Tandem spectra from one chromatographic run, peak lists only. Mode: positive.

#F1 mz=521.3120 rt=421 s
abundant (over 30%): 184.075. less abundant (5 to 30%): 104.108	125.001	521.315. low abundance (up to 5%): 86.097	185.078	258.111	341.307	506.362.

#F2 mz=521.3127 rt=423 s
abundant (over 30%): 184.074. less abundant (5 to 30%): 104.108	125.000	341.306	521.312. low abundance (up to 5%): 86.098	185.078	258.112	506.362.

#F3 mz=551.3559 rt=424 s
abundant (over 30%): 551.355. less abundant (5 to 30%): 184.076	461.261	489.291. low abundance (up to 5%): 146.987	207.999	343.317	367.320	548.305.

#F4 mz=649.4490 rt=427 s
abundant (over 30%): 649.451. low abundance (up to 5%): 184.076	590.168	603.162	616.184	617.682	618.153	618.187	619.161	620.168	630.193	633.175	646.205	646.367	647.201	647.692.

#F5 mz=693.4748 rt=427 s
abundant (over 30%): 693.476. less abundant (5 to 30%): 184.074.

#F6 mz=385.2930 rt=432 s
abundant (over 30%): 385.294. less abundant (5 to 30%): 131.086	143.085. low abundance (up to 5%): 283.264.

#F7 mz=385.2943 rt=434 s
abundant (over 30%): 385.294. low abundance (up to 5%): 141.071	145.103.

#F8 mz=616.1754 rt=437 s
abundant (over 30%): 557.161	616.177. less abundant (5 to 30%): 270.317	331.951	393.972	455.985	475.993	477.993	540.006	558.016	558.162	614.186. low abundance (up to 5%): 216.923	333.957	413.974	559.171.

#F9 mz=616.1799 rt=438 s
abundant (over 30%): 616.178. less abundant (5 to 30%): 477.991	540.014	557.169	558.020	558.170	614.180. low abundance (up to 5%): 184.071	331.956	415.965	455.992	475.997	555.163	559.168.

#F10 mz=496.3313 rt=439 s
abundant (over 30%): 496.333. low abundance (up to 5%): 98.064	184.075.

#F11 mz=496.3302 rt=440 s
abundant (over 30%): 496.331. low abundance (up to 5%): 90.978	158.966	184.075	203.110.

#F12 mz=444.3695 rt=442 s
abundant (over 30%): 311.296. less abundant (5 to 30%): 312.301. low abundance (up to 5%): 309.285	313.301.

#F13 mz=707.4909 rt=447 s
abundant (over 30%): 707.492. low abundance (up to 5%): 184.075.

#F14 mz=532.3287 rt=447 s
abundant (over 30%): 311.297	532.330. less abundant (5 to 30%): 102.094	222.040	312.300	408.342. low abundance (up to 5%): 128.956.

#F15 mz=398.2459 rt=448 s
abundant (over 30%): 398.248. low abundance (up to 5%): 313.203.

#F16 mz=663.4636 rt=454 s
abundant (over 30%): 663.466. less abundant (5 to 30%): 184.074. low abundance (up to 5%): 284.332	311.299	622.038	647.191.

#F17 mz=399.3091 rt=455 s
abundant (over 30%): 399.309. low abundance (up to 5%): 131.085	311.298.

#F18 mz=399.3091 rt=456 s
abundant (over 30%): 399.309. low abundance (up to 5%): 115.963	175.017	184.075	231.085	311.293.

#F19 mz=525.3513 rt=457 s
abundant (over 30%): 525.351. less abundant (5 to 30%): 133.087. low abundance (up to 5%): 89.063	177.116	184.075	311.296	327.203	341.307	522.325	522.845	523.325.

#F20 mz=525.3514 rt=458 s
abundant (over 30%): 525.352. low abundance (up to 5%): 133.090	184.075	341.306	506.358	523.331.

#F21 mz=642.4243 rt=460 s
abundant (over 30%): 642.425. low abundance (up to 5%): 639.400.

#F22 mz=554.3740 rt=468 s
abundant (over 30%): 554.373. less abundant (5 to 30%): 184.074. low abundance (up to 5%): 104.107	175.134	299.200	426.317	551.348	552.385.

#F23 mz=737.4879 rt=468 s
abundant (over 30%): 184.076	737.486. less abundant (5 to 30%): 128.956	735.406	735.517. low abundance (up to 5%): 185.084.

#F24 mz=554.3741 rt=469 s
abundant (over 30%): 554.372. low abundance (up to 5%): 184.074	299.195	340.327	369.340	373.206	389.254	425.315	426.320	505.327.

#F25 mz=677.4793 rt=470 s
abundant (over 30%): 677.481. less abundant (5 to 30%): 184.073. low abundance (up to 5%): 426.322.

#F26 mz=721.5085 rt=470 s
abundant (over 30%): 184.075	721.511. less abundant (5 to 30%): 185.080	373.211. low abundance (up to 5%): 367.173.

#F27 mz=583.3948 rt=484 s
abundant (over 30%): 583.394. low abundance (up to 5%): 117.091	157.105	184.075	184.888	313.200	325.210	331.213	447.296	505.336	519.271	563.384	580.375.

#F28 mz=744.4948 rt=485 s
abundant (over 30%): 184.074	744.493. low abundance (up to 5%): 146.985	185.078	519.271	537.526	605.554	683.495	684.505	742.570.

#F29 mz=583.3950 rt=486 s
abundant (over 30%): 583.394. low abundance (up to 5%): 117.092	184.070	331.213	389.256	447.299	505.340	519.259	563.371	580.386	580.883.

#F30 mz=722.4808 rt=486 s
abundant (over 30%): 184.075	722.481. less abundant (5 to 30%): 185.075	720.592. low abundance (up to 5%): 519.269.

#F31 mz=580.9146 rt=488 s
abundant (over 30%): 90.978	117.095	175.134	389.259	447.298	563.373	579.388.

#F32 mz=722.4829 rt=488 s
abundant (over 30%): 184.074	722.480. less abundant (5 to 30%): 185.078	720.598. low abundance (up to 5%): 86.098	519.268.

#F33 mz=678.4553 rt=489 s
abundant (over 30%): 678.452. less abundant (5 to 30%): 297.278	311.295.

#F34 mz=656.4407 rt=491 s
abundant (over 30%): 656.444. less abundant (5 to 30%): 283.265	311.293	519.259	616.179	617.190	653.400. low abundance (up to 5%): 557.166.

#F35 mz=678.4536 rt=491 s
abundant (over 30%): 678.456. less abundant (5 to 30%): 311.297.

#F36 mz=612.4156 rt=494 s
abundant (over 30%): 612.415. less abundant (5 to 30%): 557.171. low abundance (up to 5%): 117.093	158.966	175.134	184.079	447.286	558.169.

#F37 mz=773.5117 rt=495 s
abundant (over 30%): 184.075	773.516. less abundant (5 to 30%): 226.953. low abundance (up to 5%): 185.077	186.080	195.003	771.507.

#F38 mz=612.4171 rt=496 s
abundant (over 30%): 612.416. low abundance (up to 5%): 184.072	200.950	447.297	557.162.

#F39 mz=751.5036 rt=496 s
abundant (over 30%): 751.503. less abundant (5 to 30%): 184.075	186.079. low abundance (up to 5%): 133.087	185.079	749.409.

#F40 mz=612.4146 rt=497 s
abundant (over 30%): 612.416. low abundance (up to 5%): 117.092	157.124	175.134	252.874	389.249	447.293	505.333	557.161	563.371	609.392.

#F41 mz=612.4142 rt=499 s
abundant (over 30%): 612.415. low abundance (up to 5%): 117.092	331.205	389.254	447.292	505.339	557.171	563.377	609.403.

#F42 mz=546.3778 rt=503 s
abundant (over 30%): 546.379. less abundant (5 to 30%): 377.200	434.253	435.256	489.321	543.388	544.367. low abundance (up to 5%): 322.125	437.214.

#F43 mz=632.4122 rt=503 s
abundant (over 30%): 629.405	632.414. less abundant (5 to 30%): 348.144	460.263	461.271	520.287	572.394	573.398	576.380	630.408. low abundance (up to 5%): 145.102	226.952	251.088	308.148	313.205	458.258	463.230	506.351	521.295	556.152.

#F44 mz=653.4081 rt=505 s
abundant (over 30%): 651.393	653.408. less abundant (5 to 30%): 184.079	283.265	311.304	519.266	572.382	616.172	633.172	650.426. low abundance (up to 5%): 650.087.

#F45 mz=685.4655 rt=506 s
abundant (over 30%): 297.281	311.297	685.462. less abundant (5 to 30%): 283.265	298.282	312.297	682.634	683.641.

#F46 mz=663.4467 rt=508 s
abundant (over 30%): 663.450. less abundant (5 to 30%): 145.103	252.880	311.297	320.863	622.026	661.391. low abundance (up to 5%): 184.071.

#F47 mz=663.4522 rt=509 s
abundant (over 30%): 663.449. less abundant (5 to 30%): 184.077	622.027. low abundance (up to 5%): 145.103	661.485.

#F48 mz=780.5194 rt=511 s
abundant (over 30%): 780.521. less abundant (5 to 30%): 146.984	184.074. low abundance (up to 5%): 207.996	599.503	723.546.

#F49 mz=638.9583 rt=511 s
abundant (over 30%): 117.092	303.142	331.214	389.252	505.330	635.407	635.748	636.082	637.388. less abundant (5 to 30%): 145.103	175.135	186.124	447.291	636.009	636.418.

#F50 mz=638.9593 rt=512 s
abundant (over 30%): 175.138	331.207	389.249	447.297	563.375	635.409	635.744	636.085. less abundant (5 to 30%): 117.088	184.886	186.123	233.177	283.268	505.337	564.385	636.413.

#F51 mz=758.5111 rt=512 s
abundant (over 30%): 184.074	758.510. less abundant (5 to 30%): 185.077	226.951.

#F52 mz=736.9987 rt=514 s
abundant (over 30%): 184.074	737.001. less abundant (5 to 30%): 226.952. low abundance (up to 5%): 117.090	158.966	185.079	683.490	735.488.

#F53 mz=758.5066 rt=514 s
abundant (over 30%): 184.075	758.510. low abundance (up to 5%): 146.983	184.024	185.080	226.952	577.524.

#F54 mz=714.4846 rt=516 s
abundant (over 30%): 714.485. less abundant (5 to 30%): 184.074. low abundance (up to 5%): 519.270	710.959.

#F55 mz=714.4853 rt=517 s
abundant (over 30%): 714.484. less abundant (5 to 30%): 184.073. low abundance (up to 5%): 175.134	226.950.

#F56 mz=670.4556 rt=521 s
abundant (over 30%): 670.457. low abundance (up to 5%): 226.951	283.264	311.298	312.303	447.301	448.299	621.414	622.028.

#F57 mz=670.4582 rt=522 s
abundant (over 30%): 670.458. low abundance (up to 5%): 175.134	184.893	283.263	311.291	389.252	505.331	563.379	622.024	667.416.

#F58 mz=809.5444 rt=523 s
abundant (over 30%): 184.075. less abundant (5 to 30%): 208.000	809.543. low abundance (up to 5%): 146.983	185.078	627.533	751.526.

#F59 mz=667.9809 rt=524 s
abundant (over 30%): 87.045	117.092	186.126	226.953	311.294	346.788	389.253	447.287	505.328	563.362	621.416	622.023	665.425.

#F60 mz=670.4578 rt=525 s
abundant (over 30%): 670.458. low abundance (up to 5%): 117.091	226.955	283.264	311.298	313.200	389.257	447.292	505.338	621.421	622.034.

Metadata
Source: Mus musculus
Mass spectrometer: impact
Preparation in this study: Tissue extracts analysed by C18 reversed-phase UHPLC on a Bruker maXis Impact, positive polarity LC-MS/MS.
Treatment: Trichomonas colonization
Method: C18 RP-UHPLC positive maXis Impact
Material: vagina
